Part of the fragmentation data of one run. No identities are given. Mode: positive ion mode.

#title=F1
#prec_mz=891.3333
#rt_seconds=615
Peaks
107.973 [5]
134.998 [4]
247.934 [4]
269.188 [3]
270.315 [59]
270.702 [2]
271.321 [4]
315.877 [3]
407.906 [3]
459.940 [5]
621.700 [3]
622.028 [100]
623.031 [24]
623.617 [2]
624.040 [3]
624.800 [3]
632.715 [2]
644.004 [3]
674.969 [4]
676.795 [3]
716.828 [3]
788.419 [5]
794.876 [3]
798.763 [4]
805.968 [3]
814.784 [3]
847.915 [3]
869.745 [2]

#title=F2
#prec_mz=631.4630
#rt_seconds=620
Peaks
214.915 [5]
235.255 [4]
278.950 [4]
315.230 [5]
325.040 [5]
325.223 [5]
327.229 [100]
328.231 [28]
329.245 [14]
331.230 [5]
343.232 [4]
366.149 [4]
368.250 [4]
380.254 [4]
428.873 [5]
469.693 [4]
478.825 [5]
499.169 [5]
517.920 [4]
521.813 [4]
530.895 [4]
571.188 [4]
572.024 [4]
587.087 [6]
615.503 [4]
629.406 [5]
629.795 [4]
629.875 [5]

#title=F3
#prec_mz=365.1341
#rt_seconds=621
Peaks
121.066 [7]
135.005 [11]
190.960 [6]
227.884 [8]
243.091 [8]
244.888 [7]
249.010 [10]
253.946 [6]
259.988 [11]
263.210 [7]
281.189 [8]
285.890 [6]
286.308 [5]
299.085 [5]
300.905 [8]
303.077 [7]
323.196 [7]
325.219 [5]
326.304 [8]
327.229 [34]
341.203 [8]
345.211 [6]
349.342 [6]
350.176 [11]
360.908 [6]
363.233 [7]
363.279 [6]
365.135 [100]

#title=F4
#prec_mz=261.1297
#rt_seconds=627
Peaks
111.013 [5]
125.097 [7]
135.111 [11]
136.919 [9]
151.035 [4]
155.009 [6]
158.924 [7]
173.012 [8]
177.030 [10]
179.968 [9]
180.933 [10]
189.864 [8]
196.969 [4]
200.098 [8]
217.114 [8]
217.869 [4]
221.124 [11]
222.965 [4]
224.931 [12]
237.912 [8]
245.150 [4]
248.888 [9]
255.172 [10]
258.777 [6]
259.088 [10]
259.137 [10]
259.279 [17]
261.130 [100]

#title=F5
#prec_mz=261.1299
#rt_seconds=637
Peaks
132.987 [7]
133.044 [5]
159.959 [12]
180.906 [9]
188.080 [12]
189.861 [8]
194.011 [12]
194.929 [11]
199.148 [13]
222.182 [11]
222.203 [5]
222.277 [9]
225.834 [7]
238.125 [9]
238.874 [10]
246.042 [7]
252.958 [9]
259.113 [9]
259.152 [9]
259.282 [8]
261.131 [100]

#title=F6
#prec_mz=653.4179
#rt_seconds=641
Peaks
135.005 [8]
145.102 [8]
266.934 [6]
325.270 [7]
326.222 [7]
327.230 [100]
327.910 [7]
328.229 [24]
329.236 [8]
348.288 [6]
349.180 [20]
350.184 [8]
350.251 [7]
351.186 [7]
354.382 [6]
387.225 [8]
412.913 [7]
446.341 [8]
458.959 [7]
489.770 [7]
509.877 [6]
522.864 [8]
525.173 [8]
570.854 [9]
575.824 [7]
615.162 [6]
616.180 [8]
651.135 [8]

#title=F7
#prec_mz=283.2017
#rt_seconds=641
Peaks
121.101 [36]
127.055 [43]
129.904 [43]
133.885 [45]
147.087 [48]
150.972 [59]
154.942 [44]
155.091 [47]
165.166 [43]
175.110 [40]
180.986 [38]
184.092 [100]
201.158 [38]
225.155 [29]
229.160 [33]
230.965 [37]
241.004 [56]
243.172 [33]
250.167 [49]
252.006 [44]
254.870 [44]
255.216 [65]
259.902 [38]
264.031 [35]
268.216 [55]
281.199 [48]
283.205 [42]

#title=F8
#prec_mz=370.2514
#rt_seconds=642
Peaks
157.027 [11]
173.080 [13]
180.885 [10]
211.900 [10]
220.935 [12]
247.070 [8]
247.095 [8]
266.921 [16]
271.932 [12]
272.073 [11]
296.092 [12]
299.141 [8]
303.923 [10]
309.682 [9]
310.330 [12]
313.944 [11]
319.929 [8]
327.227 [100]
328.238 [23]
329.053 [15]
329.215 [11]
329.255 [10]
329.996 [10]
346.080 [11]
346.321 [9]
349.000 [14]
358.014 [12]
362.763 [18]

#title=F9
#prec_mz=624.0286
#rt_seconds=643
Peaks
245.940 [3]
267.944 [2]
274.936 [2]
287.947 [2]
289.940 [3]
290.006 [3]
291.942 [2]
331.955 [3]
333.945 [3]
393.969 [6]
413.976 [4]
415.972 [3]
455.985 [5]
475.994 [2]
477.990 [8]
478.997 [3]
540.005 [12]
558.016 [4]
622.029 [100]
624.034 [3]

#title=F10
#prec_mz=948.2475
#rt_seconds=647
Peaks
200.952 [10]
286.918 [9]
323.206 [9]
325.187 [12]
325.212 [17]
326.211 [11]
327.228 [100]
328.235 [19]
339.760 [13]
343.235 [9]
355.226 [8]
436.931 [10]
473.921 [10]
498.947 [11]
644.011 [47]
645.014 [10]
646.031 [13]
657.896 [10]
775.819 [8]
833.851 [11]
841.749 [11]
842.216 [13]
858.635 [8]
875.430 [9]
883.362 [10]
903.917 [10]
906.702 [9]
946.000 [8]

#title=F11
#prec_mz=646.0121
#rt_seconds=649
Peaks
171.080 [6]
184.076 [11]
283.178 [10]
314.997 [8]
329.239 [11]
339.188 [10]
343.257 [8]
345.240 [7]
376.316 [8]
378.324 [7]
381.451 [11]
387.962 [7]
390.907 [9]
420.274 [8]
433.957 [7]
442.900 [6]
456.847 [9]
472.137 [7]
472.315 [8]
519.402 [11]
523.760 [9]
554.984 [6]
564.968 [11]
601.053 [8]
602.000 [8]
604.199 [9]
643.398 [9]
644.008 [100]

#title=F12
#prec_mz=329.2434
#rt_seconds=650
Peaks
107.964 [8]
145.100 [9]
176.895 [6]
193.011 [8]
194.907 [8]
199.856 [6]
210.907 [10]
210.928 [10]
211.101 [9]
217.922 [7]
234.930 [9]
244.929 [7]
266.862 [7]
269.937 [7]
271.249 [9]
286.307 [20]
287.319 [8]
288.951 [5]
302.949 [11]
305.167 [5]
312.283 [9]
313.899 [7]
316.950 [9]
319.083 [11]
327.230 [92]
329.243 [100]

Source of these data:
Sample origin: Streptococcus vestibularis
MS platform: maXis
Material: biofilm extract
Study: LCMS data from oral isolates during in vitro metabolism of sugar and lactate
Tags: oral bacteria
MassIVE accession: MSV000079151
